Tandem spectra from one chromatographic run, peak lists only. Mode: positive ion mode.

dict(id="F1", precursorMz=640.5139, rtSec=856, mz_values=[135.1044,150.1275,151.1303,173.0796,218.9307,338.3418,339.3419,597.4567,638.5682,640.5179], intensity_values=[13,62,14,15,14,100,18,16,25,66])

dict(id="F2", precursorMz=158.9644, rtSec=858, mz_values=[117.9711,119.0718,131.0594,144.0819,145.0721,146.0849,149.1277,154.0700], intensity_values=[16,16,21,16,19,100,24,18])

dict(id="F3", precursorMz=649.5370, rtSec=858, mz_values=[119.9922,150.1286,151.1314,447.9149,646.4890,646.6100,647.4484,647.5250,647.6261,649.5353], intensity_values=[16,100,41,25,24,17,36,26,20,49])

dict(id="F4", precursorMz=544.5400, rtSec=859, mz_values=[135.0029,150.1274,270.9811,310.3079,311.3123,312.3193,504.3330,506.3283,541.4434,544.5395], intensity_values=[20,32,19,100,20,19,48,28,21,31])

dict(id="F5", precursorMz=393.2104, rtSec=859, mz_values=[102.0947,134.9992,148.9407,266.2804,284.3006,296.1736,312.3270,326.9636,349.2818,393.2094], intensity_values=[14,8,9,9,11,9,32,9,10,100])

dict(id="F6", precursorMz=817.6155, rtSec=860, mz_values=[202.9893,226.9550,270.9741,492.5473,493.5583,494.5509,749.5201,756.6259,775.5682,817.6177], intensity_values=[16,18,19,22,16,14,16,14,35,100])

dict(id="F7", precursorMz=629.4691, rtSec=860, mz_values=[135.0015,150.1271,151.1306,172.1188,310.3083,587.4352,626.6337,627.4449,627.6201,629.4653], intensity_values=[8,100,9,6,11,9,13,10,7,13])

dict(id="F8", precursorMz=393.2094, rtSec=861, mz_values=[158.9616,170.0596,226.9487,265.1837,265.9556,267.2099,324.9674,391.1968,391.3048,393.2092], intensity_values=[14,9,9,9,8,8,11,10,10,100])

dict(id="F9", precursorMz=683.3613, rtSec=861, mz_values=[150.1274,151.1319,310.3123,322.1894,323.1260,325.3155,586.9866,616.5008,680.5919,683.3657], intensity_values=[100,11,16,15,16,12,12,14,15,97])

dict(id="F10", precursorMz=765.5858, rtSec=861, mz_values=[150.1288,158.9663,172.1137,217.1013,319.0641,537.8746,591.5461,762.5278,763.6528,765.5815], intensity_values=[28,26,20,15,17,14,16,23,38,100])

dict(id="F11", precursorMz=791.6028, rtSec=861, mz_values=[172.1184,217.1028,226.9520,283.2719,787.6438,788.6085,789.2797,789.5800,789.6702,791.6030], intensity_values=[31,16,19,14,15,14,16,40,16,100])

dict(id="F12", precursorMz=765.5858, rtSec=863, mz_values=[116.0500,150.1293,158.9661,172.1181,184.0741,226.9519,763.5294,763.6559,763.7527,765.5848], intensity_values=[12,14,12,19,25,18,12,25,14,100])

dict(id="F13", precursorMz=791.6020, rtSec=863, mz_values=[116.0552,150.1255,158.9625,217.1015,226.9531,504.2571,787.6165,788.6133,789.5729,791.5998], intensity_values=[11,24,13,21,17,11,13,22,21,100])

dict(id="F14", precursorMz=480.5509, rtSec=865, mz_values=[228.2663,256.3007,267.1154,284.3306,312.3770,477.3710,477.4803,478.1034,478.4901,480.5491], intensity_values=[2,2,2,2,2,2,3,2,2,100])

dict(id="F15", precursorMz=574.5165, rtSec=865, mz_values=[136.1123,150.1271,167.9943,273.2260,308.1669,533.4463,536.5758,571.4782,572.5188,574.5156], intensity_values=[7,36,13,7,7,9,10,11,7,100])

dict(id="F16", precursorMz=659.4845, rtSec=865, mz_values=[150.1264,151.1310,320.8795,352.8912,591.4939,592.5013,656.5100,657.4451,657.5039,657.5194], intensity_values=[100,27,13,12,67,29,17,15,15,15])

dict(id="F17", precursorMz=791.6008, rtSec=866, mz_values=[150.1308,217.1062,439.2197,465.3525,485.3326,522.5462,622.9712,787.6235,788.4400,791.6026], intensity_values=[7,14,6,6,6,5,6,6,9,100])

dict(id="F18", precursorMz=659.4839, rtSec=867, mz_values=[150.1266,151.1314,158.9624,173.0809,225.1377,490.3040,591.4963,592.4957,656.4864,657.5215], intensity_values=[100,12,12,13,12,12,68,15,21,26])

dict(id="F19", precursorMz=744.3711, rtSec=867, mz_values=[150.1270,212.1071,352.1685,353.1793,355.1794,384.1424,385.1490,604.5485,741.5934,744.3769], intensity_values=[41,18,17,28,18,100,21,17,20,61])

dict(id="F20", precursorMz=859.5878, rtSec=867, mz_values=[150.1276,151.1297,226.9504,237.9739,438.5159,791.6002,792.6041,793.6042,856.2162,857.2010], intensity_values=[64,35,31,15,18,100,50,26,16,18])

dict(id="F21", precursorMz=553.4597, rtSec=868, mz_values=[254.2843,264.2687,278.2836,282.2804,534.5254,550.4556,550.5390,550.6267,551.6288,553.4570], intensity_values=[7,21,7,12,13,8,10,40,20,100])

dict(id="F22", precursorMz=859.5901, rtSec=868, mz_values=[150.1285,226.9512,675.5327,791.6014,792.5999,793.6071,856.2017,857.2031,857.5198,859.5974], intensity_values=[62,45,26,100,87,37,23,45,24,22])

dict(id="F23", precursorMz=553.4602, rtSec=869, mz_values=[254.2777,264.2693,298.3464,510.4854,535.5203,550.5317,550.6296,551.5285,551.6312,553.4584], intensity_values=[5,8,5,5,5,6,20,5,16,100])

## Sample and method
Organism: Actinomyces sp. XH001
Instrument: maXis
Preparation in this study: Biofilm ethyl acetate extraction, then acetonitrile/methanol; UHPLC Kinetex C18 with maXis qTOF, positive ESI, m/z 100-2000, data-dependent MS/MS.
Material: biofilm extract
Study: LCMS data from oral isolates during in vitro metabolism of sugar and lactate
